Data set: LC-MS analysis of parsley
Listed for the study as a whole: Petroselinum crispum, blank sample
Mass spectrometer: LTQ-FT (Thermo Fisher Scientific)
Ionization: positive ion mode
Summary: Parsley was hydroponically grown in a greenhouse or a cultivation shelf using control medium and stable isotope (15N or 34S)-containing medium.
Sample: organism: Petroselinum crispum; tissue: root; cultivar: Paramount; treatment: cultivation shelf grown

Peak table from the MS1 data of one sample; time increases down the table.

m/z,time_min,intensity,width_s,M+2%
822.4653,78.97,5.0e4,18,-
425.2041,78.97,4.8e4,22,-
234.1484,78.97,3.6e4,24,-
750.2041,78.97,1.8e4,27,-
417.2034,78.97,1.5e4,22,-
480.4922,78.97,1.4e4,57,-
271.0598,78.97,1.3e4,77,-
562.0743,78.97,1.2e4,36,-
517.3462,78.97,1.1e4,31,-
451.2077,78.97,1.1e4,26,-
295.2261,79.05,3.2e4,16,-
520.4646,79.05,1.2e4,128,-
672.4162,79.11,1.2e5,20,-
637.3791,79.11,5.8e4,20,-
698.3469,79.11,2.0e4,25,-
1124.1216,79.11,1.9e4,91,-
1122.3803,79.11,1.6e4,36,-
335.2177,79.11,1.4e4,15,-
677.3693,79.17,3.5e4,20,-
493.3361,79.17,3.0e4,16,-
331.2834,79.17,2.6e4,16,-
518.4615,79.17,1.2e4,57,-
360.2176,79.23,2.1e4,21,-
198.1849,79.31,3.2e4,469,-
700.3609,79.31,3.0e4,36,-
344.2684,79.31,1.2e4,88,-
271.1872,79.40,1.2e4,34,-
777.2534,79.49,3.3e4,25,-
481.1329,79.49,1.2e4,29,-
358.3669,79.58,4.0e4,25,-
391.2841,79.58,1.4e4,154,-
254.0888,79.58,1.1e4,118,-
955.5777,79.65,1.6e5,19,-
337.2733,79.65,5.9e4,29,-
614.3241,79.65,3.5e4,40,-
460.2805,79.65,2.3e4,19,-
345.2166,79.73,2.6e4,19,-
1122.3502,79.73,1.5e4,118,-
343.2657,79.89,4.5e4,144,-
748.6452,79.89,1.9e4,26,-
517.2563,79.89,1.3e4,18,-
824.4127,79.96,1.6e5,21,17
435.2483,79.96,7.7e4,44,-
749.2195,79.96,5.7e4,21,-
744.2634,79.96,3.9e4,26,-
533.1808,79.96,3.9e4,12,-
371.1124,79.96,3.8e4,21,-
765.1966,79.96,3.6e4,26,-
325.2553,79.96,2.0e4,118,-
635.4420,80.03,4.1e4,21,-
1251.4149,80.03,3.7e4,50,-
724.4674,80.09,6.8e4,17,-
234.1849,80.09,4.9e4,26,-
937.3063,80.16,3.7e4,32,-
793.4649,80.16,3.6e4,32,-
374.3625,80.16,3.3e4,17,-
381.2429,80.23,2.2e4,144,-
700.3578,80.23,1.2e4,36,-
854.4244,80.31,9.4e4,24,18
376.2880,80.40,1.3e4,53,-
437.2642,80.49,5.8e4,49,-
466.2424,80.49,1.7e4,23,-
421.2693,80.56,9.9e4,23,-
633.4254,80.56,3.5e4,35,-
824.4128,80.63,1.2e5,28,-
635.4410,80.63,1.2e5,23,-
1251.4062,80.63,2.4e4,40,-
1127.6251,80.63,1.4e4,37,-
565.1558,80.63,1.3e4,155,-
497.3101,80.70,8.2e4,22,-
532.3480,80.70,7.4e4,26,-
698.3466,80.70,6.8e4,22,-
515.3203,80.70,5.2e4,17,-
353.2683,80.70,4.6e4,21,-
537.3018,80.70,3.2e4,21,-
962.2495,80.70,2.6e4,101,-
327.2311,80.70,1.4e4,32,-
276.1956,80.78,9.4e4,30,-
999.4446,80.78,7.7e4,17,-
521.2165,80.78,2.1e4,26,-
288.1592,80.78,1.8e4,17,-
677.0210,80.78,1.5e4,84,-
561.1951,80.85,1.9e4,80,-
1120.6173,80.85,1.7e4,54,-
1251.4272,80.92,3.0e4,39,-
655.3887,80.99,7.6e4,26,-
672.4168,80.99,6.2e4,21,-
554.2058,80.99,5.1e4,21,-
677.3707,80.99,2.5e4,18,-
200.2007,80.99,1.6e4,21,-
635.4407,81.06,1.5e5,18,-
451.2451,81.06,1.2e4,44,-
363.2642,81.14,3.2e4,32,-
397.2173,81.14,1.5e4,40,-
343.2381,81.37,2.1e4,24,-
520.2313,81.45,2.7e4,39,-
561.6312,81.45,1.6e4,53,-
518.0891,81.45,1.2e4,73,-
184.0731,81.53,1.3e5,25,-
542.3208,81.53,9.2e4,29,-
681.4059,81.53,7.8e4,25,-
539.3133,81.53,6.5e4,25,-
558.2950,81.53,5.9e4,29,-
547.2979,81.53,2.9e4,29,-
1120.6040,81.53,2.9e4,42,-
1127.6398,81.53,2.9e4,55,-
562.0685,81.53,1.9e4,39,-
300.1596,81.53,1.8e4,29,-
516.9738,81.53,1.8e4,50,-
519.5895,81.53,1.6e4,69,-
520.1376,81.53,1.1e4,29,-
832.6232,81.62,6.1e4,42,-
798.9792,81.62,4.9e4,25,-
520.4661,81.62,4.0e4,38,-
562.9526,81.62,3.4e4,186,-
959.6865,81.62,2.8e4,65,-
614.7408,81.62,2.1e4,110,-
517.9608,81.62,1.6e4,66,-
560.7604,81.62,1.1e4,57,-
598.3152,81.71,4.6e4,25,-
237.1845,81.71,3.0e4,29,-
483.0725,81.71,1.5e4,35,-
518.3368,81.71,1.5e4,48,-
419.2171,81.78,1.1e5,25,-
635.4409,81.78,8.0e4,19,-
537.3326,81.78,4.3e4,22,-
959.6707,81.78,2.9e4,61,-
435.2530,81.78,1.6e4,51,-
518.4644,81.86,1.6e4,55,-
688.3044,81.94,4.2e4,22,-
517.3429,81.94,1.1e4,36,-
430.3861,81.94,1.1e4,17,-
517.1846,82.00,1.0e5,21,-
323.1270,82.00,3.6e4,21,-
454.2922,82.00,3.2e4,16,-
967.4264,82.00,2.5e4,131,-
729.2714,82.00,2.4e4,16,-
700.3622,82.12,5.6e4,24,-
824.4149,82.21,5.9e4,32,-
249.2055,82.21,1.5e4,37,-
397.2173,82.21,1.2e4,28,-
482.3237,82.28,1.7e5,31,-
374.1780,82.28,3.2e4,24,-
381.2432,82.35,2.0e4,43,-
938.3069,82.35,1.2e4,28,-
956.3482,82.40,9.7e4,19,-
633.4261,82.40,7.7e4,18,-
826.4175,82.40,2.0e4,28,-
278.2107,82.53,1.3e4,18,-
651.1533,82.58,4.6e4,49,-
288.1226,82.58,3.8e4,15,-
318.2057,82.58,3.0e4,23,-
295.1904,82.58,2.7e4,22,-
380.1895,82.58,2.6e4,19,-
244.0601,82.64,1.7e5,27,-
519.5867,82.64,2.9e4,20,-
480.4884,82.64,2.8e4,23,-
343.2661,82.70,7.3e4,34,-
562.0750,82.70,3.6e4,36,-
271.0607,82.70,1.4e4,89,-
685.5317,82.78,1.3e5,25,-
194.0935,82.78,1.2e5,25,-
179.0701,82.78,1.1e5,25,-
341.2502,82.78,8.2e4,206,-
223.0965,82.78,7.4e4,31,-
964.8288,82.78,6.7e4,27,-
561.1963,82.78,5.1e4,48,-
519.2125,82.78,4.5e4,76,-
1124.1145,82.78,4.4e4,55,-
324.2066,82.78,4.2e4,713,-
227.0911,82.78,4.2e4,25,-
612.6473,82.78,4.0e4,71,-
345.2815,82.78,3.4e4,55,-
565.1579,82.78,3.2e4,33,-
325.2540,82.78,2.9e4,41,-
328.2738,82.78,2.5e4,110,-
518.0873,82.78,2.0e4,36,-
356.2213,82.84,1.2e5,23,-
234.1122,82.84,7.4e4,34,-
761.5479,82.84,6.2e4,18,-
341.2215,82.84,5.0e4,32,-
959.6673,82.84,4.4e4,38,-
967.4251,82.84,4.4e4,76,-
560.3208,82.84,4.3e4,56,-
675.7477,82.84,3.8e4,64,-
748.6462,82.84,3.8e4,60,-
563.8332,82.84,3.8e4,85,-
323.2401,82.84,3.2e4,18,-
433.2371,82.92,7.6e4,19,-
537.3317,82.92,6.9e4,90,-
750.2043,82.92,5.4e4,54,-
322.2366,82.92,5.0e4,19,-
1125.8628,82.92,4.1e4,39,-
550.2594,82.92,2.6e4,152,-
1122.3489,83.01,3.9e4,45,-
625.2060,83.01,3.6e4,15,-
518.8381,83.01,2.1e4,33,-
241.1584,83.18,1.8e5,24,-
542.3218,83.18,5.0e4,22,-
245.1534,83.18,4.8e4,24,-
968.5977,83.26,1.1e5,26,-
398.2536,83.34,8.2e4,26,-
303.1950,83.34,7.8e4,26,-
403.2064,83.34,5.1e4,22,-
419.1829,83.34,3.7e4,22,-
253.1223,83.34,3.4e4,22,-
508.3396,83.34,1.8e4,16,-
344.2216,83.41,1.0e5,26,-
243.1741,83.41,8.5e4,26,-
326.2114,83.41,4.3e4,21,-
284.2006,83.41,3.6e4,26,-
285.1481,83.41,2.7e4,21,-
359.2323,83.47,5.4e4,25,-
380.1886,83.47,3.7e4,20,-
359.2609,83.47,1.9e4,132,-
477.7475,83.61,4.2e4,42,-
503.1684,83.68,7.8e4,20,-
381.2426,83.68,1.7e4,62,-
907.5767,83.74,1.3e5,21,-
313.2732,83.74,5.6e4,25,-
902.5507,83.80,1.5e5,30,-
436.2800,83.80,2.3e4,26,-
421.2691,83.87,4.1e4,24,-
389.2438,83.87,2.4e4,20,-
181.1333,83.95,3.4e4,32,-
467.2942,84.04,1.4e4,67,-
775.4640,84.13,6.2e4,19,-
478.2058,84.13,2.0e4,37,-
970.5382,84.20,8.2e4,32,-
343.2263,84.20,4.1e4,22,-
897.5246,84.20,3.9e4,71,-
565.1508,84.20,2.0e4,45,-
487.2223,84.27,2.0e4,76,-
466.2919,84.35,4.5e4,95,-
432.2011,84.42,3.7e4,23,-
471.2470,84.42,2.7e4,94,-
431.2548,84.42,2.5e4,96,-
360.2168,84.42,1.9e4,19,-
449.2004,84.42,1.1e4,19,-
625.2069,84.49,9.7e4,23,-
480.3076,84.59,1.1e5,28,-
866.5358,84.59,2.4e4,20,-
793.5125,84.66,1.0e5,30,-
614.7426,84.66,2.0e4,42,-
483.7233,84.70,1.5e4,82,-
847.0591,84.70,1.5e4,38,-
578.3562,84.82,3.8e4,24,-
561.1983,84.82,2.1e4,20,-
418.2218,84.82,1.5e4,56,-
520.2136,84.82,1.1e4,31,-
534.3559,84.91,2.3e4,26,-
345.2817,84.91,2.0e4,22,-
761.5464,84.91,1.7e4,56,-
191.1063,84.98,2.3e4,22,-
645.4355,85.09,6.7e4,12,-
245.1899,85.09,6.1e4,20,-
263.2002,85.09,4.9e4,20,-
323.2214,85.09,3.5e4,16,-
674.4858,85.09,1.7e4,19,-
1124.1120,85.14,4.0e4,22,-
675.7556,85.14,2.8e4,48,-
363.2637,85.18,1.0e5,25,-
1103.7664,85.18,2.8e4,22,-
614.3210,85.24,7.5e4,43,-
284.2006,85.24,6.7e4,28,-
655.5226,85.24,5.9e4,38,-
712.4256,85.24,5.7e4,20,-
875.5545,85.24,5.5e4,16,-
701.4627,85.24,4.5e4,26,-
518.4643,85.24,2.9e4,35,-
359.2322,85.30,9.6e4,28,-
1046.6714,85.30,8.1e4,19,-
562.0730,85.30,4.8e4,48,-
612.6455,85.30,4.2e4,57,-
614.7452,85.30,3.9e4,23,-
959.6719,85.30,3.5e4,68,-
392.2433,85.30,2.8e4,26,-
243.1123,85.30,2.5e4,26,-
707.4513,85.36,5.5e4,23,-
883.5477,85.36,5.4e4,14,-
704.4467,85.36,4.4e4,16,-
748.6406,85.36,3.7e4,84,-
342.2301,85.41,2.9e4,48,-
549.3308,85.48,5.7e4,13,-
417.2361,85.48,3.0e4,17,-
677.0241,85.48,2.9e4,21,-
747.0895,85.52,2.6e4,22,-
345.2807,85.52,1.2e4,13,-
207.1011,85.63,7.2e4,44,-
176.0829,85.63,6.6e4,40,-
489.3720,85.63,6.2e4,15,-
286.2162,85.63,5.9e4,26,-
161.0595,85.63,3.6e4,36,-
433.2724,85.71,6.5e4,29,-
394.2220,85.71,3.2e4,16,-
192.0777,85.71,2.0e4,26,-
533.3267,85.78,4.5e4,31,-
499.3258,85.85,1.1e5,26,-
517.3366,85.85,1.0e5,23,-
355.2836,85.85,8.0e4,26,-
539.3186,85.85,6.7e4,30,-
480.3074,86.01,1.3e5,40,-
513.2441,86.01,5.1e4,18,-
964.8257,86.01,4.5e4,52,-
967.4265,86.01,4.1e4,54,-
601.2085,86.07,1.7e5,23,-
620.1804,86.07,1.2e5,23,-
218.0207,86.07,9.9e4,32,-
274.0705,86.07,9.8e4,27,-
232.0364,86.07,8.1e4,27,-
628.1654,86.07,7.9e4,18,-
618.2329,86.07,7.8e4,23,-
258.0394,86.07,7.0e4,27,-
580.2533,86.07,6.5e4,18,-
339.0627,86.07,6.0e4,27,-
749.3647,86.07,5.0e4,22,-
259.0477,86.07,4.6e4,27,-
561.1982,86.07,3.7e4,18,-
318.1330,86.07,3.6e4,23,-
839.1681,86.07,2.7e4,49,-
518.4624,86.07,2.6e4,54,-
563.2258,86.15,8.7e4,18,-
346.1638,86.15,2.3e4,32,-
171.0763,86.45,2.1e4,42,-
560.1589,86.84,1.6e5,26,-
496.3399,86.84,1.0e5,19,-
610.5671,86.99,1.5e5,36,-
483.7238,86.99,1.3e5,35,-
253.0850,86.99,6.5e4,13,-
560.3230,87.06,1.7e5,31,-
789.8662,87.13,1.8e5,22,-
471.2679,87.13,1.5e5,41,-
555.3629,87.13,1.3e5,31,-
1127.6356,87.13,1.3e5,35,-
563.8369,87.13,1.3e5,40,-
613.6911,87.13,1.2e5,26,-
518.0850,87.13,1.1e5,44,-
658.4247,87.21,1.8e5,22,-
339.2102,87.21,1.1e5,18,-
302.2107,87.28,7.9e4,18,-
259.1691,87.35,1.4e5,19,-
473.2142,87.51,1.6e5,19,-
468.2581,87.51,1.3e5,37,-
489.1887,87.51,9.8e4,24,-
415.2102,87.51,6.0e4,20,-
373.2002,87.51,5.7e4,20,-
355.1897,87.51,4.6e4,20,-
475.2955,87.51,2.1e4,33,-
522.2842,87.75,3.8e4,42,-
330.2054,87.75,3.0e4,19,-
518.8385,87.75,1.7e4,32,-
410.1987,87.83,2.8e4,27,-
998.4543,87.91,8.1e4,20,-
357.2417,87.91,2.8e4,23,-
856.3268,87.91,1.6e4,33,-
209.1166,87.91,1.5e4,16,-
875.3602,87.98,1.2e5,31,-
643.3627,87.98,1.0e5,27,-
489.2590,87.98,6.2e4,23,-
272.0763,87.98,5.0e4,23,-
503.2744,87.98,5.0e4,23,-
647.2789,87.98,4.2e4,23,-
856.4556,87.98,4.0e4,19,-
655.2651,87.98,2.9e4,14,-
563.2267,87.98,2.5e4,19,-
560.3192,87.98,2.3e4,31,-
483.7233,87.98,1.8e4,42,-
457.1615,88.04,1.7e5,42,-
859.3857,88.04,1.1e5,31,-
801.3840,88.04,6.8e4,19,-
1120.6114,88.04,2.5e4,51,-
441.1876,88.09,1.6e5,31,-
877.3673,88.09,2.9e4,23,-
619.4512,88.09,2.2e4,14,-
983.4473,88.27,4.2e4,46,-
437.2283,88.52,4.6e4,24,-
337.2481,88.52,2.3e4,20,-
327.0780,88.52,1.7e4,33,-
293.1754,88.52,1.6e4,29,-
389.2436,88.60,3.2e4,20,-
423.2490,88.60,3.2e4,24,-
271.0601,88.60,1.5e4,43,-
324.2065,88.69,3.0e4,337,-
640.5653,88.69,1.6e4,42,-
551.3473,88.76,2.5e4,19,-
481.1309,88.76,1.6e4,28,-
277.1431,88.84,1.2e5,28,-
489.3714,88.84,3.4e4,17,-
708.4884,88.84,2.0e4,28,-
487.3561,88.84,1.6e4,22,-
565.1565,88.84,1.6e4,81,-
271.1864,88.84,1.3e4,46,-
550.3316,88.84,1.2e4,71,-
359.2607,88.84,1.1e4,60,-
1122.3611,88.91,1.9e4,76,-
619.4090,88.98,6.9e4,19,-
936.5705,88.98,2.9e4,19,-
562.0720,89.06,2.6e4,61,-
345.2527,89.06,2.3e4,25,-
506.3243,89.13,8.4e4,30,-
